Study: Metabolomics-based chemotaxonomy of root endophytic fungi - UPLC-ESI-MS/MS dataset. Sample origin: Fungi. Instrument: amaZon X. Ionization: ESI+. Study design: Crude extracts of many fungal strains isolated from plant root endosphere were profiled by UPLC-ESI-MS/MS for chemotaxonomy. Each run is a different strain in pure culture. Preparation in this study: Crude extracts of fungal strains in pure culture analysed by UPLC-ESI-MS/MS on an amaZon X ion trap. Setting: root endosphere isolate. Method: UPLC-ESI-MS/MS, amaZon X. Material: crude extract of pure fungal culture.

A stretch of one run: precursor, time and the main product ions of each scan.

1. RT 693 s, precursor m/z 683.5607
339.1166: 10
419.2615: 28
420.2083: 11
453.2217: 46
454.2973: 9
455.2823: 19
479.2654: 40
480.2016: 12
507.2186: 17
508.2454: 10
567.2491: 100
568.2502: 40
569.2236: 11
577.3312: 11
621.3055: 68
622.3326: 28
623.3081: 26
663.2856: 8
664.3178: 22
665.2472: 22
666.3588: 13
667.2722: 21

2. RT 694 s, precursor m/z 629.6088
610.4611: 10
611.4200: 100
612.3826: 39

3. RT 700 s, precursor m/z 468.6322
311.2941: 23
312.3372: 7
328.2997: 8
368.3506: 100
369.3527: 23
370.3325: 5

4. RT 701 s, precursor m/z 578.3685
532.3550: 100
533.3185: 34
534.2987: 5
550.3365: 13
551.3133: 28
552.3148: 10
560.2664: 5

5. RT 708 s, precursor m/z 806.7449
266.0954: 10
284.1182: 6
384.1707: 85
385.1764: 21
386.1727: 4
402.1830: 7
545.2075: 37
546.2064: 8
645.2469: 100
646.2175: 30
647.2454: 4

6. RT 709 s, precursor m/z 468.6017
289.9989: 6
298.1155: 10
311.3497: 40
312.2675: 19
327.2972: 8
328.1732: 7
328.3472: 8
335.1545: 7
354.3972: 6
356.0536: 13
368.3202: 100
369.3787: 17
389.1111: 6
420.2669: 12
423.2229: 9
423.4226: 8
424.2345: 6
449.1637: 20
449.3499: 11
450.5110: 12
451.3623: 9
452.1343: 12

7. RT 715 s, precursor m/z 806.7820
266.0757: 13
267.1147: 4
284.0386: 4
384.1489: 73
385.1402: 24
545.1724: 46
546.2146: 8
645.2379: 100
646.2250: 32
647.2300: 6

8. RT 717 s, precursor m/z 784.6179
244.1026: 74
262.1144: 100
487.1764: 17
523.2088: 36
581.2886: 16
623.2482: 17
669.3001: 16
736.3553: 18
737.3041: 26
747.3408: 22
748.1184: 15
749.3064: 16
764.1733: 31
764.4629: 16
765.4576: 78
766.3175: 34
766.5643: 22
767.3978: 58
767.6646: 14
779.4148: 25
781.4727: 14
782.4056: 16

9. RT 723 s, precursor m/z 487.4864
237.1211: 14
305.1516: 16
367.3451: 20
388.2957: 25
407.3872: 36
409.2129: 13
409.9287: 14
410.1868: 16
415.4002: 24
424.4303: 14
427.2598: 18
428.2646: 24
429.3217: 29
442.2704: 22
443.3632: 21
445.3537: 22
458.1598: 16
466.2100: 17
468.3168: 77
469.2881: 100
470.3814: 55
471.2748: 17

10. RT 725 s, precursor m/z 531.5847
172.0942: 13
233.0228: 10
256.0599: 16
274.0831: 52
289.1870: 10
313.2473: 12
397.2661: 9
411.2715: 22
451.2141: 15
451.3855: 11
471.2289: 20
485.2746: 10
486.3097: 13
496.2379: 12
500.2089: 9
511.7714: 9
512.2301: 100
512.4214: 10
512.9993: 13
513.2556: 30
513.3993: 11
514.3335: 19

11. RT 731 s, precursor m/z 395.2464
213.1431: 10
223.1143: 9
251.1245: 25
252.1032: 19
253.1379: 16
265.1656: 9
267.2035: 15
268.1455: 9
269.1957: 41
270.1030: 10
271.2128: 11
293.2230: 41
307.2157: 27
311.1961: 98
312.2027: 12
325.2032: 31
337.1007: 8
375.1517: 11
375.3518: 11
376.3294: 11
377.2649: 100
378.1824: 9

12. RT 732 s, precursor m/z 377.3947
131.0700: 17
142.1007: 25
157.0616: 67
158.0482: 18
159.1445: 49
160.1019: 17
171.1206: 100
185.0216: 26
196.9917: 17
199.1129: 31
205.1825: 17
213.1971: 22
223.1317: 16
249.1198: 24
250.1837: 18
251.1343: 52
252.1435: 28
253.1565: 52
293.1528: 36
297.3654: 23
313.9283: 13
318.2793: 15

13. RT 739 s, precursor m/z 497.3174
177.0970: 17
252.1181: 9
277.1807: 18
283.1151: 100
284.1594: 17
339.1437: 17
339.4222: 17
340.3939: 12
361.1471: 11
396.3787: 55
397.3893: 16
399.1822: 15
400.0542: 10
442.1469: 12
460.3834: 10
478.3004: 12
478.7405: 13
479.1433: 73
479.9442: 25
480.2508: 48
481.2596: 9
484.2404: 9

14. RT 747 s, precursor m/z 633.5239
323.6618: 12
324.3234: 9
326.8427: 12
341.9417: 11
345.2370: 8
346.2974: 11
349.2562: 13
349.9345: 29
351.0499: 15
371.2863: 8
395.2188: 100
396.2337: 53
397.3021: 10
439.2789: 8
456.2574: 8
550.2637: 10
550.7914: 18
613.3914: 18
614.3307: 16
615.3609: 51
616.3737: 12
617.5018: 10

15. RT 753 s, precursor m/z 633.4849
334.1071: 14
335.2139: 27
337.1767: 31
341.2800: 14
349.8531: 53
371.2932: 14
394.2484: 19
395.2658: 100
396.2652: 41
445.2718: 15
489.1784: 15
550.7623: 21
575.3003: 14
587.0193: 15
589.2578: 14
613.3246: 25
614.3474: 75
615.4508: 68
616.4163: 21
616.6347: 21
617.2941: 21
624.8041: 14

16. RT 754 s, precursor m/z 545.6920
221.0842: 33
258.9962: 30
301.3034: 30
319.1037: 35
322.2408: 34
375.2501: 36
411.3888: 34
412.0843: 40
422.0576: 32
425.3655: 33
464.1964: 100
465.2166: 38
466.1749: 40
483.2471: 36
502.2798: 35
515.6089: 40
522.1779: 31
526.3185: 67
527.2747: 60
528.3828: 72
529.2059: 72
536.5210: 30

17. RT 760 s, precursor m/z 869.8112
359.3095: 5
377.2046: 5
413.2379: 23
419.2310: 18
437.2528: 25
438.3024: 7
479.2128: 20
581.3586: 16
605.3206: 21
606.3281: 7
641.3305: 75
642.3487: 20
647.2902: 7
665.3370: 43
666.3225: 15
753.4291: 12
765.5009: 8
766.5253: 7
809.4870: 100
810.4698: 46
811.5141: 5
851.3257: 9

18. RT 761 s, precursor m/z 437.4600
161.1739: 24
192.9986: 21
211.1002: 20
246.1379: 23
249.2195: 20
267.2101: 23
275.1473: 36
277.1000: 24
293.2458: 40
299.1770: 77
307.1838: 28
309.2143: 35
313.2028: 55
327.2240: 28
335.3005: 25
339.1098: 25
347.1925: 19
367.2117: 50
381.2364: 59
401.3452: 71
402.3292: 47
419.3266: 100

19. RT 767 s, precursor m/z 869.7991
413.2623: 18
419.2694: 24
437.2543: 20
438.2736: 10
479.2684: 26
480.3670: 11
581.2965: 16
605.3481: 19
639.3220: 20
641.3303: 64
642.3120: 16
665.3342: 50
666.3215: 20
753.4013: 34
765.4774: 10
807.4930: 24
808.3895: 14
809.4944: 100
810.4554: 36
850.4227: 10
851.4156: 16
867.5468: 21

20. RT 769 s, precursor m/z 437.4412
233.2690: 31
239.1971: 30
276.2549: 46
277.2328: 36
283.0289: 51
285.1666: 69
293.1854: 66
297.1542: 36
299.0804: 65
307.2528: 64
311.0820: 40
313.1385: 65
325.2640: 29
331.1662: 30
333.2057: 56
363.3043: 29
381.2756: 33
391.2019: 31
418.2604: 34
419.3286: 100
420.2809: 50
421.1773: 39

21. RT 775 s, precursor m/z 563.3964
180.9881: 31
195.0320: 46
211.1158: 17
225.0534: 41
272.0698: 15
273.2049: 22
313.8980: 15
315.1715: 100
316.1602: 15
331.1498: 70
357.1815: 15
431.2437: 15
445.2633: 28
457.2243: 18
459.2048: 32
460.2989: 24
461.3487: 16
465.2319: 22
504.1190: 17
519.2709: 18
533.3986: 24
545.3419: 14

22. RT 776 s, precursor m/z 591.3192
236.0763: 13
359.2224: 9
393.1373: 8
411.3391: 100
412.3281: 23
413.2541: 9
429.3701: 18
430.3352: 7
493.1982: 14
495.3219: 12
518.2967: 7
545.2725: 7
553.3995: 46
554.3031: 17
557.3956: 7
571.3198: 16
572.1171: 7
572.3653: 10
573.4113: 25
574.3967: 15
575.3831: 8
589.3968: 59

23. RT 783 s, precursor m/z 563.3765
271.1033: 17
273.1653: 25
315.1391: 20
331.2128: 100
332.2544: 17
347.1347: 15
393.2285: 18
395.1905: 15
401.2924: 54
402.2730: 14
421.3142: 31
459.2744: 17
465.1996: 21
502.2723: 25
503.2807: 21
517.0554: 19
543.3124: 18
544.3621: 33
545.3636: 45
546.3280: 20
556.2098: 17
561.3314: 48

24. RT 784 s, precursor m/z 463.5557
355.1499: 100
355.2958: 13
356.2623: 26

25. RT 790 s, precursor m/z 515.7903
347.1783: 5
379.0584: 7
395.3000: 100
396.2822: 15
435.2917: 30
436.4002: 5
437.3867: 8

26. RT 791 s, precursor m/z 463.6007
179.0605: 7
215.0645: 7
222.0568: 7
225.1063: 6
235.1670: 6
253.0657: 7
298.6819: 6
319.1455: 9
339.2734: 10
355.2341: 100
356.2156: 23
357.1678: 12
385.2484: 16
403.3759: 23
404.3723: 12
417.2093: 8
439.0698: 7
444.3528: 18
445.2567: 26
446.2178: 9
461.1136: 9
461.9199: 9

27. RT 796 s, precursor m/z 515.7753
391.2761: 4
395.3079: 100
396.3112: 20
401.3315: 6
435.2604: 34
436.2636: 6
437.2985: 12

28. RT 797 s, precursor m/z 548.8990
280.2387: 6
292.2907: 15
294.2540: 100
295.2548: 22
298.2448: 12
299.2040: 4
530.4230: 10

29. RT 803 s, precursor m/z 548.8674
280.3115: 6
282.2885: 5
292.2281: 50
293.2792: 8
294.2491: 100
295.2622: 19
298.2088: 24
300.2955: 23
370.2396: 4
379.3487: 8
387.2316: 5
474.4159: 4
529.4614: 5
530.3000: 8
532.4800: 4
533.2023: 6

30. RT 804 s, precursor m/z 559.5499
239.0558: 6
378.7846: 7
439.3074: 100
440.2802: 19
441.3191: 8
479.3817: 22
480.2520: 6
540.1738: 5

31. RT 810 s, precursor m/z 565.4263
181.0452: 53
195.0379: 100
225.0061: 14
227.0478: 6
239.0206: 27
253.0208: 8
255.0860: 9
273.2989: 10
275.1102: 26
315.2654: 7
316.2235: 19
317.2128: 94
318.2939: 10
333.2307: 87
334.2141: 21
387.1394: 15
403.2734: 32
447.2231: 24
448.2248: 11
461.3195: 31
546.2865: 10
547.4723: 6

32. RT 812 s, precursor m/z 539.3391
195.0192: 32
283.1776: 28
291.2426: 33
307.2285: 47
309.1797: 20
311.2480: 39
393.1713: 40
458.2174: 28
465.3547: 73
466.4063: 33
471.5040: 22
477.2945: 63
478.3230: 23
496.9422: 20
497.2701: 23
498.1566: 25
519.2105: 29
520.4335: 63
521.1672: 19
521.4042: 49
522.1429: 35
523.2660: 100

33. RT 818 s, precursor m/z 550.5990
282.2236: 10
294.2591: 100
295.2700: 17
296.1905: 9
300.2758: 14
301.3044: 4
370.2569: 40
370.7581: 15
371.2458: 7
371.7882: 6
532.4246: 6

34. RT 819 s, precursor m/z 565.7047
195.0134: 26
224.9652: 10
238.9891: 11
275.2362: 14
312.3511: 19
316.2823: 23
317.2017: 19
318.2050: 12
333.2156: 36
340.2986: 66
341.3219: 79
387.2328: 100
387.7211: 39
388.2359: 30
403.1477: 15
415.2632: 10
419.3545: 11
434.2289: 10
435.1925: 12
447.2219: 14
463.2095: 13
507.2017: 15

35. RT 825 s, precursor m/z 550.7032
282.2958: 11
283.2194: 4
294.2476: 100
295.2376: 28
296.2879: 44
297.3189: 5
298.2631: 7
300.2355: 22
507.3665: 8
513.1779: 4
532.4019: 14
533.5560: 4

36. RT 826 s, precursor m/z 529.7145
220.1154: 26
264.3030: 25
305.0665: 25
324.3032: 40
341.2816: 30
387.1234: 43
409.3969: 55
411.1556: 27
429.2720: 33
455.2722: 50
468.2097: 28
471.3460: 38
483.3342: 31
485.1567: 36
492.3251: 21
492.5120: 21
500.4600: 26
509.9959: 22
510.2302: 36
510.4737: 23
511.3185: 100
512.2565: 29

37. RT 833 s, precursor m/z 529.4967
270.2911: 88
271.2559: 100
272.2828: 20
283.2673: 5
300.2716: 7
301.2574: 10
302.2734: 6
509.5100: 14
512.3270: 5

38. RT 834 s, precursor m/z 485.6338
221.0670: 24
228.1286: 22
256.1971: 51
295.2278: 41
305.0340: 32
305.2532: 21
349.0532: 24
351.2738: 22
405.2044: 20
424.3344: 30
425.2435: 22
427.2392: 31
428.4281: 22
429.1644: 20
439.0881: 20
441.1403: 54
443.1475: 25
445.1957: 100
463.1513: 23
466.2896: 41
467.2806: 71
468.3792: 30

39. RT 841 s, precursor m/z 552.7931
282.2802: 7
296.2760: 100
297.2782: 16
300.2886: 18
534.4709: 6

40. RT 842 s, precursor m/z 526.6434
270.2651: 100
271.2628: 19
282.2649: 8
300.2563: 24
301.2935: 5
508.4871: 12
509.2104: 4
510.2908: 5

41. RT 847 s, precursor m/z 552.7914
270.2385: 4
282.3381: 11
296.2828: 100
297.2937: 19
298.3632: 19
300.2720: 14
301.2325: 5
477.3193: 18
478.2944: 4
534.4467: 9
535.4355: 5

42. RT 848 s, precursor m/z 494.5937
194.9393: 6
242.2303: 6
247.1315: 6
270.3186: 100
271.2787: 8
283.0824: 9
291.2625: 6
298.2924: 8
307.2354: 9
309.0672: 9
393.4163: 10
404.4908: 6
417.3971: 5
421.3380: 7
435.1185: 19
435.3622: 9
438.2902: 5
443.8053: 7
464.4016: 6
475.2990: 11
477.2991: 25
478.2349: 13

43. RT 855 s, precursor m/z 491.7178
149.1465: 4
208.9976: 6
292.0253: 8
317.0532: 5
333.2719: 5
377.2507: 82
378.2384: 12
379.2839: 100
380.3244: 19
419.2094: 4
429.3214: 5
445.2999: 13
447.3034: 5
449.1153: 10
450.0743: 8
450.3041: 5
461.7735: 6
471.3195: 9
472.1093: 8
473.4904: 5
473.7150: 4
474.2919: 7

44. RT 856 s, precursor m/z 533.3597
195.1136: 100
251.0615: 82
321.2133: 31
339.2740: 30
371.3258: 19
372.2660: 74
373.2086: 19
388.2030: 27
415.2711: 19
421.2188: 34
429.2528: 20
431.2856: 91
443.3604: 24
473.2733: 26
499.2678: 25
508.7720: 19
514.4327: 30
515.3280: 37
516.3268: 22
516.9910: 20
531.2777: 62
531.4421: 21

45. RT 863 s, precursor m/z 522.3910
242.2057: 8
261.1469: 4
270.3158: 100
271.2509: 16
276.9281: 5
298.9393: 5
300.3448: 6
419.2876: 10
433.1772: 6
463.2460: 6
475.3222: 4
505.3266: 4

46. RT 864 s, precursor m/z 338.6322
111.0978: 7
121.0461: 5
123.1294: 7
125.1026: 7
135.1339: 13
142.1521: 5
149.1307: 10
156.1046: 5
163.1509: 12
165.1480: 8
177.1812: 4
191.2026: 7
198.2047: 5
226.2335: 5
233.2244: 5
237.1562: 5
240.2113: 5
247.2124: 6
303.2745: 100
304.3267: 17
321.2602: 83
322.2505: 16

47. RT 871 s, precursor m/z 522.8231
151.0428: 87
195.0288: 19
225.1202: 13
238.9945: 14
270.2955: 100
271.2920: 18
275.2355: 13
296.2938: 18
297.0983: 38
298.3145: 91
299.3538: 24
364.3882: 14
374.2410: 33
380.3556: 15
417.2732: 16
419.2830: 46
420.2937: 20
460.2668: 14
465.2673: 22
505.3091: 13
506.3395: 17
506.8392: 12

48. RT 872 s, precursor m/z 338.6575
111.1145: 6
121.1408: 5
136.8984: 4
137.1555: 5
148.9368: 5
153.0766: 5
156.0616: 5
163.1418: 13
177.0834: 9
191.0876: 7
205.1196: 7
221.1565: 9
233.2066: 15
240.2513: 7
251.1152: 4
254.0365: 8
268.2194: 8
279.0882: 4
303.2747: 94
320.1651: 5
321.2890: 100
322.2903: 9

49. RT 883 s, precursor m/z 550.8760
283.1395: 5
296.2939: 8
298.3384: 100
299.3484: 25
390.2417: 5
461.2517: 8
505.3152: 10
532.4519: 5
533.3746: 9
534.5229: 8
535.3304: 31

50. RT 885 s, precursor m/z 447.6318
156.8341: 4
167.0219: 4
172.0374: 11
182.1571: 4
200.0412: 100
202.0497: 8
248.9798: 6
268.7493: 8
279.0443: 6
283.1467: 5
313.2293: 4
323.1769: 5
334.2385: 4
369.2980: 6
400.3918: 4
402.2947: 5
403.2769: 31
404.3379: 8
428.7909: 5
429.2774: 21
430.3213: 13
431.1364: 6

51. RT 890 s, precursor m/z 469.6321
197.8034: 18
230.1468: 18
255.0843: 23
259.1464: 58
270.3343: 43
271.3033: 45
288.7722: 20
297.1157: 31
300.2097: 77
339.0843: 18
341.2395: 17
351.4280: 63
359.0886: 32
368.3028: 17
387.9283: 42
397.2406: 68
426.6794: 100
427.1813: 59
432.9598: 46
449.8965: 51
451.4594: 86
453.3065: 90

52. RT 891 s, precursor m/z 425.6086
126.0844: 43
128.1450: 9
139.1766: 13
181.2082: 27
198.0843: 28
200.0482: 4
209.9277: 16
217.1780: 93
240.0208: 11
241.0220: 13
262.1170: 34
268.2435: 88
280.2041: 5
321.8962: 22
365.2118: 43
373.9279: 18
383.3969: 51
397.2719: 100
397.9279: 28
406.2103: 94
407.2899: 64

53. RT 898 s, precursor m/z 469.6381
240.1072: 16
252.2048: 17
253.0277: 24
257.1092: 18
283.1512: 33
300.1420: 27
337.1121: 39
339.1328: 36
341.1536: 26
378.2524: 22
397.2103: 25
404.2094: 19
406.2727: 27
412.3091: 24
413.2796: 24
413.8037: 15
434.2588: 39
435.2492: 17
442.7406: 19
450.3215: 23
451.3029: 100
452.3330: 33

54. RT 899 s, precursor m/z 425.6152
128.0032: 35
200.1922: 34
202.0899: 26
214.1783: 31
221.1164: 45
235.0535: 38
239.0909: 27
277.2406: 30
285.1779: 34
293.1467: 31
308.3041: 65
313.2422: 29
361.0538: 30
367.1479: 27
369.2113: 26
381.4280: 35
392.4320: 34
394.2695: 33
406.2863: 34
406.9216: 61
407.2921: 49
408.1428: 100

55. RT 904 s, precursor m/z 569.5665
213.0913: 4
255.1130: 19
256.1763: 6
271.1379: 26
313.1751: 100
314.1447: 14

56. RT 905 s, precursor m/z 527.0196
197.1416: 16
221.0554: 4
247.0940: 4
255.1006: 100
256.0729: 7
270.2569: 14
283.1426: 6
327.1342: 30
367.1316: 6
372.3344: 5
380.1667: 5
381.2059: 7
447.2485: 6
463.3496: 6
470.2588: 5
483.2083: 6
508.0696: 5
508.4406: 5
509.2646: 11
509.5840: 5
510.2940: 5
525.3578: 14

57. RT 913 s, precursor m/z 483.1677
156.1126: 5
184.0708: 32
187.0584: 7
215.0556: 100
216.0503: 11
217.0530: 8
250.2077: 18
282.2990: 33
283.1974: 13
433.3046: 5
449.2536: 8
450.3094: 5
465.2859: 9

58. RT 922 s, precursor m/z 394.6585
134.0821: 100
135.0567: 10
211.1311: 5
267.0558: 4
268.1312: 32
269.1434: 8
282.1881: 7
322.2523: 29
323.2446: 46
335.2103: 5

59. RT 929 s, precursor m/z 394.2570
134.1258: 13
173.1087: 4
199.0707: 8
211.1239: 7
249.1014: 4
251.1611: 11
267.1517: 19
268.1243: 100
269.0996: 43
270.0903: 6
283.2015: 7
309.1682: 6
323.2083: 10
335.1991: 15
336.2865: 5

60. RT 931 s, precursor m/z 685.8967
232.8655: 37
375.0989: 46
391.6791: 42
405.1852: 66
429.1954: 64
430.0261: 46
515.2342: 60
521.0844: 41
529.2095: 40
551.4669: 57
561.3917: 46
569.0848: 37
597.3745: 52
602.3967: 47
612.2813: 100
625.4183: 38
639.2874: 44
640.2065: 72
641.3293: 55
666.4906: 60
667.4299: 56
668.4198: 38

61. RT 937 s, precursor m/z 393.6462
134.0488: 13
199.0663: 13
210.1652: 7
211.1064: 7
213.1667: 6
224.1793: 5
227.1264: 8
251.1564: 10
265.1218: 4
267.1730: 16
268.1586: 100
269.1541: 31
283.2186: 6
297.2249: 5
309.1425: 4
323.1492: 8
335.2272: 14
336.2958: 5
337.2271: 6
375.1641: 5
377.2534: 4

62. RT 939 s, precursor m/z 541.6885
172.9446: 34
221.0843: 23
221.9593: 23
250.0531: 17
254.9090: 18
255.2135: 32
256.2294: 67
293.1770: 18
314.1206: 18
327.1525: 55
341.1470: 30
372.2413: 24
396.4595: 17
462.3693: 16
503.4062: 19
515.2719: 17
522.2595: 35
523.3118: 100
524.1055: 20
524.7737: 22
525.3175: 18
526.1797: 20

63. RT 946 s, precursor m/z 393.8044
134.1757: 7
153.9905: 7
156.9906: 8
195.0215: 13
199.1686: 8
211.1860: 7
213.1545: 10
215.0843: 8
227.1108: 16
251.2259: 24
254.2317: 7
267.0615: 14
268.1180: 100
269.1058: 42
292.2093: 7
322.2054: 17
335.2018: 28
336.2095: 9
337.3028: 7
376.3411: 14
377.2922: 20
378.3894: 7
